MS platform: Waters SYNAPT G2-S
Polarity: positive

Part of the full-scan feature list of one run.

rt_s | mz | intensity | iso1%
605 | 187.1256 | 2.0e2 | -
605 | 138.0554 | 1.9e2 | -
606 | 179.0878 | 4.1e2 | -
606 | 158.0407 | 3.4e2 | -
606 | 180.1019 | 3.1e2 | -
606 | 159.0573 | 2.1e2 | -
607 | 180.1054 | 4.1e2 | -
607 | 161.0982 | 2.9e2 | -
607 | 132.1022 | 2.4e2 | -
607 | 136.9719 | 1.8e2 | -
607 | 195.0861 | 1.7e2 | -
607 | 130.0499 | 1.4e2 | -
607 | 136.9406 | 1.2e2 | -
608 | 158.0388 | 4.0e2 | -
608 | 170.0969 | 3.6e2 | -
608 | 154.9756 | 2.6e2 | -
608 | 130.0868 | 1.4e2 | -
608 | 357.1690 | 1.2e2 | -
609 | 116.9487 | 1.9e2 | -
611 | 164.1284 | 5.2e2 | -
611 | 610.1849 | 1.5e2 | -
611 | 174.0420 | 1.2e2 | -
614 | 136.0756 | 3.1e2 | -
614 | 219.1744 | 2.0e2 | -
614 | 179.1270 | 1.5e2 | -
614 | 265.1787 | 1.4e2 | -
614 | 210.1121 | 1.4e2 | -
617 | 685.2012 | 2.0e2 | -
617 | 257.1483 | 1.4e2 | -
620 | 144.1020 | 5.4e2 | -
620 | 203.0844 | 4.6e2 | -
620 | 177.1300 | 3.4e2 | -
620 | 208.1345 | 2.5e2 | -
620 | 220.1129 | 1.6e2 | -
620 | 758.2128 | 1.4e2 | -
620 | 193.1336 | 1.0e2 | -
620 | 149.0746 | 5.5e2 | -
620 | 152.0703 | 2.2e2 | -
620 | 297.0570 | 2.0e2 | -
620 | 134.0703 | 1.2e2 | -
623 | 151.0243 | 1.6e2 | -
623 | 215.1236 | 9.8e1 | -
626 | 191.1427 | 1.5e2 | -
626 | 139.1228 | 1.4e2 | -
626 | 258.0689 | 1.4e2 | -
628 | 249.0719 | 4.6e2 | -
628 | 170.1288 | 3.1e2 | -
628 | 215.0188 | 2.0e2 | -
629 | 131.0639 | 1.3e3 | -
629 | 119.0841 | 3.1e2 | -
629 | 758.2190 | 2.3e2 | -
629 | 113.0710 | 2.2e2 | -
629 | 166.0863 | 1.7e2 | -
629 | 222.1493 | 1.2e2 | -
630 | 120.0899 | 2.0e2 | -
630 | 233.0818 | 8.2e1 | -
633 | 154.9829 | 5.9e2 | -
636 | 187.1250 | 1.6e2 | -
638 | 136.9316 | 4.6e2 | -
638 | 158.0123 | 3.9e2 | -
638 | 112.8958 | 3.1e2 | -
638 | 114.8938 | 2.0e2 | -
638 | 151.0618 | 1.8e2 | -
638 | 132.0480 | 1.8e2 | -
638 | 158.0976 | 1.2e2 | -
639 | 228.9337 | 7.0e2 | -
639 | 140.0017 | 5.2e2 | -
642 | 311.0784 | 5.0e2 | -
642 | 102.9686 | 4.3e2 | -
642 | 142.0352 | 3.0e2 | -
642 | 256.9646 | 2.9e2 | -
642 | 140.0701 | 2.4e2 | -
642 | 180.9778 | 2.3e2 | -
642 | 135.0477 | 1.6e2 | -
642 | 131.0849 | 1.5e2 | -
642 | 158.9749 | 1.3e2 | -
645 | 124.0245 | 9.2e2 | -
645 | 113.9512 | 7.6e2 | -
645 | 177.1279 | 3.0e2 | -
646 | 140.0023 | 1.0e3 | -
646 | 228.9322 | 7.9e2 | -
646 | 123.0553 | 4.9e2 | -
646 | 258.9193 | 2.5e2 | -
646 | 176.0367 | 2.0e2 | -
646 | 126.0535 | 1.4e2 | -
650 | 242.9484 | 7.2e2 | -
650 | 214.9172 | 5.2e2 | -
650 | 100.9567 | 4.9e2 | -
650 | 101.0088 | 2.2e2 | -
650 | 281.0524 | 2.1e2 | -
650 | 141.9829 | 2.0e2 | -
653 | 173.0757 | 6.7e2 | -
653 | 116.9748 | 2.9e2 | -
653 | 126.0221 | 2.3e2 | -
653 | 175.0869 | 2.0e2 | -
653 | 224.1271 | 1.6e2 | -
653 | 760.2205 | 1.5e2 | -
653 | 125.1089 | 1.4e2 | -
653 | 316.2137 | 1.3e2 | -
655 | 157.9747 | 1.1e3 | -
655 | 199.1776 | 2.6e2 | -
655 | 203.0819 | 2.4e2 | -
655 | 107.9604 | 2.0e2 | -
655 | 187.1286 | 1.7e2 | -
657 | 160.1810 | 5.1e2 | -
657 | 170.1294 | 5.1e2 | -
657 | 244.9066 | 4.0e2 | -
657 | 230.8887 | 3.8e2 | -
657 | 116.9857 | 2.8e2 | -
657 | 115.9889 | 2.8e2 | -
657 | 198.9408 | 1.2e2 | -
657 | 138.0917 | 1.2e2 | -
662 | 159.9701 | 6.2e2 | -
662 | 172.0949 | 4.1e2 | -
662 | 174.0410 | 4.0e2 | -
662 | 113.9847 | 4.0e2 | -
662 | 124.0765 | 2.5e2 | -
662 | 155.1548 | 2.3e2 | -
662 | 138.9919 | 2.3e2 | -
662 | 212.9550 | 1.4e2 | -
662 | 219.1747 | 1.4e2 | -
665 | 156.0078 | 2.5e2 | -
665 | 175.0284 | 2.2e2 | -
665 | 122.9417 | 1.9e2 | -
666 | 154.9789 | 1.2e3 | -
666 | 122.9817 | 5.8e2 | -
666 | 149.0456 | 2.4e2 | -
669 | 215.0042 | 3.0e2 | -
669 | 182.0575 | 1.9e2 | -
669 | 131.9615 | 1.8e2 | -
672 | 163.9687 | 9.7e2 | -
672 | 143.1545 | 6.5e2 | -
672 | 126.1280 | 5.2e2 | -
672 | 215.0896 | 3.5e2 | -
672 | 135.0446 | 3.1e2 | -
672 | 167.9651 | 2.7e2 | -
672 | 116.9491 | 2.0e2 | -
672 | 134.0717 | 1.9e2 | -
676 | 114.9479 | 2.2e3 | -
676 | 111.9846 | 1.4e3 | -
676 | 178.1228 | 1.0e3 | -
676 | 247.1145 | 7.2e2 | -
676 | 173.0332 | 6.8e2 | -
676 | 102.0130 | 4.9e2 | -
676 | 153.9786 | 3.6e2 | -
676 | 132.0063 | 3.5e2 | -
676 | 136.9296 | 1.9e2 | -
676 | 162.1129 | 1.8e2 | -
680 | 145.0076 | 1.3e3 | -
680 | 233.0786 | 7.0e2 | -
680 | 165.9653 | 5.6e2 | -
680 | 132.9584 | 5.5e2 | -
680 | 146.0194 | 4.3e2 | -
680 | 114.9808 | 4.1e2 | -
680 | 174.1971 | 3.1e2 | -
680 | 173.9608 | 3.0e2 | -
684 | 113.9638 | 1.3e3 | -
684 | 307.1139 | 1.1e3 | -
684 | 269.1594 | 6.7e2 | -
684 | 123.0557 | 6.1e2 | -
684 | 192.1375 | 5.7e2 | -
684 | 130.9920 | 4.3e2 | -
684 | 131.9296 | 2.9e2 | -
688 | 157.0851 | 6.3e2 | -
688 | 111.0919 | 4.8e2 | -
688 | 182.0368 | 3.5e2 | -
688 | 203.0913 | 2.2e2 | -
692 | 141.9587 | 1.3e3 | -
692 | 139.1235 | 8.1e2 | -
692 | 159.0582 | 6.1e2 | -
692 | 151.0974 | 5.2e2 | -
692 | 339.1591 | 5.1e2 | -
692 | 166.1087 | 3.6e2 | -
692 | 414.1354 | 2.9e2 | -
692 | 259.1172 | 2.9e2 | -
697 | 195.1223 | 1.6e3 | -
697 | 145.0860 | 1.3e3 | -
697 | 267.9677 | 7.6e2 | -
697 | 225.1099 | 6.3e2 | -
697 | 163.0973 | 4.4e2 | -
697 | 177.1272 | 3.7e2 | -
697 | 375.1801 | 3.5e2 | -
700 | 124.0868 | 1.9e3 | -
700 | 181.1157 | 1.7e3 | -
700 | 189.1124 | 1.6e3 | -
700 | 162.0085 | 1.5e3 | -
700 | 221.1384 | 1.4e3 | -
700 | 199.1257 | 1.2e3 | -
700 | 105.9541 | 1.1e3 | -
700 | 222.1482 | 7.5e2 | -
700 | 164.0069 | 6.8e2 | -
700 | 169.0793 | 4.3e2 | -
700 | 247.1473 | 3.4e2 | -
704 | 283.1737 | 2.2e3 | -
704 | 103.9557 | 2.1e3 | -
704 | 230.1397 | 2.0e3 | -
704 | 114.0915 | 1.2e3 | -
704 | 125.0712 | 6.0e2 | -
704 | 271.1463 | 5.7e2 | -
708 | 131.0648 | 1.0e3 | -
